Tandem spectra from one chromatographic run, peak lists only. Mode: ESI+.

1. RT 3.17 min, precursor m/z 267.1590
tall	267.155
medium	125.093, 189.130, 191.113, 210.115, 248.151, 249.110, 250.222, 251.241
short	169.122

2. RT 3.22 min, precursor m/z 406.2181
tall	89.062, 133.086, 177.110, 221.137
medium	87.044, 195.104, 265.180, 270.124, 325.210, 329.189

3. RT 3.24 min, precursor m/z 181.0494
tall	181.051
medium	139.069, 141.957, 159.968
short	153.052

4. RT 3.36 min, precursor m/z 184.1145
tall	161.097, 184.113
medium	97.046, 97.968, 101.056, 121.100, 141.957, 165.130, 167.109, 179.121

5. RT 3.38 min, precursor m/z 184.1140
tall	161.101, 184.115
medium	81.068, 95.086, 98.962, 125.057, 125.090, 156.138, 159.965, 177.974

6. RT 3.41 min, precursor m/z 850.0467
tall	808.005, 850.049
medium	232.917, 675.972, 809.001
short	237.116, 417.104, 563.969, 656.957, 810.003

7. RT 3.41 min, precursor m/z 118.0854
tall	118.085
medium	117.090

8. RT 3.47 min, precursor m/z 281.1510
tall	281.148
medium	161.099, 173.141, 182.086, 183.081, 187.113, 188.111, 262.140, 263.238, 264.157

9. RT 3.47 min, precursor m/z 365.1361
tall	365.134
medium	167.071, 181.053, 291.681, 309.165, 329.206
short	243.098, 249.145, 265.136, 293.129

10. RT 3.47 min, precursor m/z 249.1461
tall	249.146
medium	191.118
short	107.048, 115.073, 125.093, 178.998, 192.104, 205.079, 233.176, 245.098

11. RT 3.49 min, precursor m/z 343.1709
tall	343.172
medium	163.075, 325.161
short	105.031, 105.072, 161.129, 181.050, 288.198, 307.224, 324.218

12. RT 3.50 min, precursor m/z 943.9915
tall	943.990
medium	169.098, 173.095, 239.952, 251.124, 285.105, 289.170, 437.088, 757.183, 942.390

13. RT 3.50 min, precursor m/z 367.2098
tall	365.135, 367.206
medium	149.097, 183.095, 225.117, 275.198, 331.193, 349.186, 365.187, 365.228

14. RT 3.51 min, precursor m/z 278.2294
tall	278.233
medium	186.185
short	162.097, 163.118, 221.024, 230.003, 230.215, 243.206, 257.088, 259.131

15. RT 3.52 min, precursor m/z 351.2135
tall	351.212
medium	132.101, 285.175, 349.194
short	118.087, 151.041, 250.186, 295.199, 345.182, 349.161

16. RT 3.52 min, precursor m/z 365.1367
tall	365.133
medium	89.061, 363.182
short	105.069, 172.120, 230.091, 291.164, 296.090, 336.153, 363.228

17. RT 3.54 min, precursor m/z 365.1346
tall	365.131
medium	96.050, 109.102, 121.105, 147.121, 167.068, 251.145, 307.154, 349.195, 363.175

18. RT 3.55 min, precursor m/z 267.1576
tall	267.155
medium	141.098
short	125.096, 167.140, 231.134, 249.191, 249.807, 251.114

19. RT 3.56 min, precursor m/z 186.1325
tall	163.117, 186.130
medium	95.083, 124.085, 142.961, 145.932, 162.913, 169.123, 181.127
short	162.005

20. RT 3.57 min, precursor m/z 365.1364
tall	365.136
medium	168.071, 177.102, 185.107, 215.127, 248.141, 327.267, 347.179, 363.176, 363.206

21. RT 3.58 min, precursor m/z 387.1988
tall	387.199
short	99.077, 101.062, 111.083, 283.167, 291.097, 356.110, 358.243, 371.207, 385.213

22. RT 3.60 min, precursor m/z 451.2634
tall	451.266
medium	111.044, 140.069, 165.056, 177.053, 232.126, 277.104, 279.154, 302.129, 335.155

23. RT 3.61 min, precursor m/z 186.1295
tall	127.092, 163.117
medium	145.107, 181.123

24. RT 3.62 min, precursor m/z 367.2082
tall	365.132, 365.191
medium	123.081, 181.054, 189.119, 195.117, 251.139, 321.177, 329.171, 347.210

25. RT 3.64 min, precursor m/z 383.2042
tall	381.193, 383.204
medium	183.100, 214.039, 225.112, 231.115, 259.089, 281.147, 346.182, 365.215

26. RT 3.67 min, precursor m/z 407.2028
tall	215.127, 407.200
medium	149.095, 163.116, 251.121, 391.234
short	118.052, 175.072, 223.090, 279.159

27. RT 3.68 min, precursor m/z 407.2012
tall	407.204
medium	215.126, 228.173, 230.197, 249.100, 251.127, 335.193, 355.226
short	163.110, 193.088

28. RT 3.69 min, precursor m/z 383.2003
tall	123.043, 381.209, 383.206
medium	97.101, 173.079, 185.129, 193.122, 215.137, 225.107, 337.101

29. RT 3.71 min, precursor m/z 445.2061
tall	445.204
medium	104.036
short	109.061, 143.108, 193.122, 207.083, 308.068, 323.200, 427.188, 443.237

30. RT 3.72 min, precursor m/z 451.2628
tall	215.124, 449.254, 451.263
medium	89.059, 133.085, 195.098, 291.169, 303.171, 386.136, 435.253

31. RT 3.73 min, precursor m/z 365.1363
tall	365.135
medium	125.058, 148.107, 173.131, 178.061, 250.148, 267.124, 281.151, 305.135, 307.153

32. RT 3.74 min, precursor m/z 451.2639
tall	215.125, 281.133, 435.262, 449.243
medium	89.062, 147.105, 197.113, 209.114, 256.038, 335.145

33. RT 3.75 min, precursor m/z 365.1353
tall	363.174, 365.137
medium	101.059, 111.075, 115.080, 119.002, 123.041, 208.136, 245.109, 307.153

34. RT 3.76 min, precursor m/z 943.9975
tall	944.001
medium	99.040, 133.094, 237.149, 241.141, 335.172, 443.139, 461.276, 473.100, 767.268

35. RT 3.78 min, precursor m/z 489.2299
tall	177.110, 489.227
medium	166.121, 193.126, 204.089, 221.134, 233.121, 255.119, 291.158, 432.146

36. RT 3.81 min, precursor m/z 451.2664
tall	449.252, 451.271
medium	168.147, 221.151, 241.155, 287.096, 364.084, 391.158, 393.224, 433.190

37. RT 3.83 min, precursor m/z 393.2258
tall	393.228
medium	143.102, 147.116, 183.100, 184.099, 201.113, 215.120, 261.190, 307.118, 391.208

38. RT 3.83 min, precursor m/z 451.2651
tall	449.254, 451.265
medium	211.101, 251.124, 333.173, 335.185
short	251.165, 364.218, 413.025, 449.210

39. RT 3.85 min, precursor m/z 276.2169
tall	276.216
medium	109.102, 175.077, 211.988, 223.130, 228.193, 229.994
short	87.039, 257.170, 259.202

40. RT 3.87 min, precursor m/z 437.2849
tall	437.281
medium	251.125, 435.257
short	89.060, 148.044, 209.157, 220.087, 225.130, 277.110, 326.402

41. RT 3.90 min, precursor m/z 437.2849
tall	89.059, 177.117, 207.097, 249.145, 263.248, 293.194, 333.131, 419.277, 431.109, 435.271

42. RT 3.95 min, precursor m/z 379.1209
tall	125.093, 149.100, 179.075, 184.005, 217.151, 225.063, 353.104, 361.234, 377.193, 377.225

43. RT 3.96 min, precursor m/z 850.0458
tall	808.001
medium	543.963, 809.003, 850.045
short	207.068, 228.906, 299.931, 427.251, 431.938, 675.980

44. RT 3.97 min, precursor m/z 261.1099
tall	261.108
medium	179.104, 183.136, 195.146, 227.127
short	124.123, 139.074, 189.124

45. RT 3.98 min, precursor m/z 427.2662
tall	427.266
medium	137.061, 143.107, 150.098, 233.153, 283.159, 389.249, 425.155
short	391.277, 425.246

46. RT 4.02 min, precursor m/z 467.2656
tall	251.126, 465.253, 467.262
medium	123.078, 189.132, 239.122, 245.142, 295.167, 351.185, 391.205

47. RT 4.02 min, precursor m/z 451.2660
tall	451.264
medium	99.080, 183.104, 336.185, 449.251, 449.378
short	135.105, 148.091, 182.113, 351.208

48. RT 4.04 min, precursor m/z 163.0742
tall	163.075
medium	105.032

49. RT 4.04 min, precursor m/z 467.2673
tall	465.243, 467.269
medium	123.042, 173.122, 210.097, 251.127, 319.104, 325.177, 447.257, 449.269

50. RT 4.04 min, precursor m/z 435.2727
tall	435.269
medium	245.139
short	92.057, 97.092, 167.072, 206.121, 261.179, 291.193, 349.188, 433.250

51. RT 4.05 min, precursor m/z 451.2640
tall	451.266
medium	209.078, 335.190, 449.115
short	239.017, 269.145, 297.120, 331.122, 333.165, 449.245

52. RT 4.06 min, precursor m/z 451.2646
tall	451.267
medium	309.169, 335.181, 449.251
short	110.069, 178.089, 225.113, 349.185, 375.214, 377.190

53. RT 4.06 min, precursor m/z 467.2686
tall	467.268
medium	251.122, 352.181, 449.253, 465.249
short	216.147, 223.110, 384.196, 409.181, 465.308

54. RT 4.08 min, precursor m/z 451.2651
tall	451.265
medium	167.072, 449.252
short	167.144, 180.136, 193.081, 247.096, 389.238, 393.214, 433.254

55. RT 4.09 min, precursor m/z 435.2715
tall	435.272
medium	415.240, 433.254
short	127.080, 153.054, 207.063, 261.114, 335.186, 379.130, 400.260

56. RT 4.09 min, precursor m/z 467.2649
tall	251.126, 449.258, 465.243, 467.269
medium	99.044, 189.115, 233.129, 253.142, 293.138, 352.192

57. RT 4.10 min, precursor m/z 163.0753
tall	163.075
medium	105.035
short	131.044

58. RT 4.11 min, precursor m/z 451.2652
tall	451.266
medium	251.128, 309.170, 335.183, 449.257
short	291.150, 292.163, 339.009, 391.201, 432.286

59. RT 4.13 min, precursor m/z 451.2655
tall	451.267
medium	95.046, 136.055, 156.071, 165.095, 195.096, 251.119, 309.174, 393.235, 449.251

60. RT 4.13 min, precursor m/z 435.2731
tall	435.272
medium	167.062, 176.071, 183.067, 189.135, 243.121, 249.159, 251.126, 417.273, 433.238

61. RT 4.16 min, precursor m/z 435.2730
tall	435.270
medium	340.187, 433.262
short	209.084, 279.129, 313.163, 323.102, 371.226, 414.105, 417.256

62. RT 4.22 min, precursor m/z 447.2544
tall	447.254
medium	445.218
short	169.122, 170.118, 227.123, 243.142, 261.150, 308.099, 445.119, 445.257

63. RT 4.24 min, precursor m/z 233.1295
tall	233.130
medium	99.983, 105.065, 117.068, 178.079, 204.087, 215.131
short	191.085, 205.192, 218.106

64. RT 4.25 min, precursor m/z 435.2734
tall	117.073, 181.050, 186.147, 193.055, 225.076, 226.079, 245.141, 295.157, 377.165, 433.245

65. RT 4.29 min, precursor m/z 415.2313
tall	415.237
medium	97.103, 169.122, 189.117, 191.064, 378.222, 379.253, 380.225, 397.213, 406.236

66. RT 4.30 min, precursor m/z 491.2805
tall	121.068, 194.086, 232.135, 245.142, 335.174, 429.152, 489.249
medium	266.139, 337.098, 473.274

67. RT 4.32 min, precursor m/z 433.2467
tall	245.138, 415.242, 433.251
medium	85.029, 98.988, 154.058, 209.078, 227.123, 233.116, 286.125

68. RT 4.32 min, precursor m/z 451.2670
tall	434.266, 449.244
medium	133.028, 158.101, 161.063, 205.121, 217.153, 245.137, 333.202, 369.146

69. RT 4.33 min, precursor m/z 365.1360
tall	365.135
medium	139.076, 139.098, 163.044, 167.071, 177.162, 213.092, 237.016, 275.201, 363.222

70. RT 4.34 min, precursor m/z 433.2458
tall	189.111, 227.126, 245.136, 415.232, 416.235
medium	198.115, 228.128, 237.145, 397.226, 431.254

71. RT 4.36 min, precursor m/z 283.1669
tall	107.049, 283.165
medium	135.118, 168.144, 184.065, 189.130, 200.043, 209.184, 265.251, 281.249

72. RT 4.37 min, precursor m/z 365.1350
tall	365.133
medium	167.071, 168.074, 183.110, 282.101, 301.106, 303.152, 317.203, 329.176, 349.277

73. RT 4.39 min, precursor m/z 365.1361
tall	365.133
medium	167.074, 301.106, 328.197, 363.213
short	167.113, 201.128, 266.116, 279.090, 329.201

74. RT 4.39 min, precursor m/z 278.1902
tall	105.069, 167.106, 191.080, 202.169, 204.092, 233.130, 241.201, 255.081, 261.185, 261.210

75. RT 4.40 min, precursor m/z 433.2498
tall	226.116, 433.252
medium	95.085, 120.089, 189.169, 222.948, 281.169, 311.215, 318.191, 397.229

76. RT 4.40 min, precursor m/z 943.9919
tall	943.991
medium	105.072, 207.066, 242.092, 264.101, 337.107, 351.193, 488.199, 581.319, 665.376

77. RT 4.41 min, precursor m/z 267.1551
tall	76.040, 125.096, 151.064, 171.100, 180.103, 209.112, 231.074, 231.205, 249.143, 265.107

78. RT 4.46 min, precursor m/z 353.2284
tall	353.231
medium	105.068, 143.103, 183.025, 203.102, 301.172, 335.182, 351.182, 351.215
short	333.182

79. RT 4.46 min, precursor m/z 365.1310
tall	193.122, 221.117, 362.186, 363.194
medium	150.062, 187.148, 237.077, 263.162, 281.168, 363.142

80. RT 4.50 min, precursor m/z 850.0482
tall	808.006, 850.052
medium	809.012
short	123.076, 245.938, 319.927, 523.967, 583.971, 635.956, 675.993

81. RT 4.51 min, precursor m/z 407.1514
tall	407.152
medium	145.122, 155.110, 165.130, 167.115, 235.140, 260.154, 261.169, 339.165, 405.221

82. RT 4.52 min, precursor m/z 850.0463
tall	808.001
medium	809.002, 850.045
short	182.970, 245.939, 411.935, 431.944, 543.956, 675.978, 748.485

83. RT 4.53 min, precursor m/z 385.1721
tall	240.229
medium	170.117, 177.053, 185.025, 210.119, 226.083, 266.173, 285.181, 349.250, 369.140

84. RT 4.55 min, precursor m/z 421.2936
tall	421.295
medium	419.277
short	109.063, 121.098, 219.038, 279.153, 319.178, 347.257, 403.275, 419.229

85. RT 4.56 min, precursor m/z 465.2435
tall	83.018, 167.108, 171.088, 175.072, 249.108, 265.107, 290.144, 372.225, 463.223, 463.298

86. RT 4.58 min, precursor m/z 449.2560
tall	449.262
medium	95.048, 202.169, 227.123, 283.151, 429.246, 447.230
short	229.167, 254.153, 412.238

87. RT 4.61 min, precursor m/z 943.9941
tall	943.993
medium	117.071, 173.135, 209.083, 297.128, 317.198, 320.198, 365.274, 661.308, 690.212

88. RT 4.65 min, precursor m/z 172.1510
tall	128.107
medium	104.071, 142.124, 156.139, 172.151
short	114.090, 127.094, 154.120, 161.129, 170.144

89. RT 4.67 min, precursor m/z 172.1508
tall	128.106
medium	114.087, 129.106, 140.104, 142.123, 161.126, 168.141, 169.142
short	126.090, 156.133

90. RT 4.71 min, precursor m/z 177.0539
tall	149.022
medium	177.053

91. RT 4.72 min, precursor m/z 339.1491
tall	91.051, 95.084, 99.005, 125.135, 180.985, 198.994, 199.999, 222.121, 305.244, 337.106

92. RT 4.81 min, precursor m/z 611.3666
tall	317.175
medium	225.180, 299.164, 318.174, 319.171
short	107.078, 221.123, 241.177, 251.123, 300.166

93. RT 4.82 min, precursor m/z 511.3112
tall	145.050
medium	97.064, 127.045, 163.058, 166.090, 168.119, 191.100, 205.083, 215.122, 227.127

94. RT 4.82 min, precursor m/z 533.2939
tall	533.294
medium	159.127, 179.100, 189.118, 220.112, 222.140, 237.143, 249.149, 317.161, 531.303

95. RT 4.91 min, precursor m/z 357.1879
tall	357.186
medium	254.248
short	143.101, 187.118, 195.130, 197.990, 201.151, 255.252, 299.168, 329.157

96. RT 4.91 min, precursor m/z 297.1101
tall	297.112
medium	121.101, 177.164, 200.152, 223.131, 227.153, 257.242, 279.138, 279.195, 279.236

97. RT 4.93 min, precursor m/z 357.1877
tall	357.188
medium	254.247
short	103.035, 133.063, 159.079, 184.108, 215.122, 277.211, 299.185, 352.172

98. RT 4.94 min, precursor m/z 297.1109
tall	297.112
medium	116.065, 163.115, 171.100, 237.087, 237.224, 241.041, 251.197, 277.213, 279.237

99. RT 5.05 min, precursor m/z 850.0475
tall	808.001
medium	675.979, 809.008, 850.049
short	319.931, 451.955, 543.960, 563.963, 655.982, 810.013

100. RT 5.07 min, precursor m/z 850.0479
tall	808.004, 850.048
medium	675.977, 809.005
short	431.953, 523.951, 543.961, 563.965, 655.983

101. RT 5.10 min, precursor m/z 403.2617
tall	171.136
medium	133.086, 172.139, 177.111
short	89.065, 127.110, 221.141, 254.162, 305.186, 319.189

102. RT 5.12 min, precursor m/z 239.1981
tall	239.196
medium	111.076, 137.125, 159.114, 163.079, 205.085
short	197.985

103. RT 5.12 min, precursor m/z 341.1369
tall	163.077, 240.231, 341.134
medium	125.090, 173.129, 175.113, 243.100, 299.162, 323.270, 339.250

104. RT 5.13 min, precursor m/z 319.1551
tall	239.197
medium	97.097, 193.089, 277.187
short	83.090, 207.099, 222.127, 226.130, 240.197, 317.174

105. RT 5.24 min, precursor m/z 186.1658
tall	128.109, 129.116, 142.121
medium	114.093, 156.138, 168.134, 170.155, 171.165, 182.148

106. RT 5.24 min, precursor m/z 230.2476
tall	230.245
short	99.078, 113.131, 202.217, 212.235, 228.264

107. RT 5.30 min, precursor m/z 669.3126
tall	489.337, 571.343, 669.317
medium	393.309, 394.300, 394.338, 572.346, 589.358, 590.354
short	667.355

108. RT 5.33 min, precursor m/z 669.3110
tall	489.338, 571.342, 669.309
medium	327.195, 345.212, 346.210, 490.338, 572.355, 589.356, 667.306

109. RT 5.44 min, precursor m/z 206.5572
tall	105.033
medium	160.993, 197.005

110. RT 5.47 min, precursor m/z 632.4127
tall	318.302, 337.107
medium	271.167, 319.305, 321.144, 322.147, 629.241, 630.247, 630.417
short	337.224

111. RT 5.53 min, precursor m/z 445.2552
tall	305.268
medium	151.095, 171.115, 306.276, 349.296, 351.149, 441.199
short	199.165, 273.248, 409.307

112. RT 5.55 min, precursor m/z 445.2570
tall	305.269
medium	195.114, 306.279, 349.295
short	89.058, 125.091, 165.126, 241.157, 275.189, 283.163

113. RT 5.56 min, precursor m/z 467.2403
tall	327.251, 407.202
medium	328.253, 408.209
short	201.135, 218.166, 387.239, 423.172, 429.191, 442.199

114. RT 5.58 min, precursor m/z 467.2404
tall	327.250, 407.208
medium	328.258, 408.206
short	85.099, 199.104, 385.301, 409.207, 441.176, 465.296

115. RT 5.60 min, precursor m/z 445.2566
tall	305.268, 349.292
medium	133.086, 195.122, 350.297
short	155.103, 275.081, 306.274, 307.273, 366.321

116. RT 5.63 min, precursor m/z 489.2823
tall	349.293
medium	350.295, 410.342
short	121.102, 155.181, 177.114, 195.120, 285.184, 393.317, 443.200

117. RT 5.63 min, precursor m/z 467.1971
tall	387.245, 467.198
medium	229.209, 273.173, 317.204, 361.232, 362.239, 380.180, 388.252, 405.254

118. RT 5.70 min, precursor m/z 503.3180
tall	503.319
short	123.117, 199.166, 255.136, 277.104, 307.209, 347.270, 359.223, 485.332, 501.316

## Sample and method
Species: Homo sapiens
Acquired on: maXis
Study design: Skin swabs from the faces of 6 volunteers were profiled by MS/MS before and during daily use of a facial cleanser. Samples came from several face locations at a washout baseline and at several times after first use and after 2 weeks of use. The design tests how the cleanser changes the skin chemistry over time.
Preparation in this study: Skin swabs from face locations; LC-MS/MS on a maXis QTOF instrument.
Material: facial skin swab
Time: day 1, 0 hours after first use
Treatment: Colgate facial cleanser
Dataset: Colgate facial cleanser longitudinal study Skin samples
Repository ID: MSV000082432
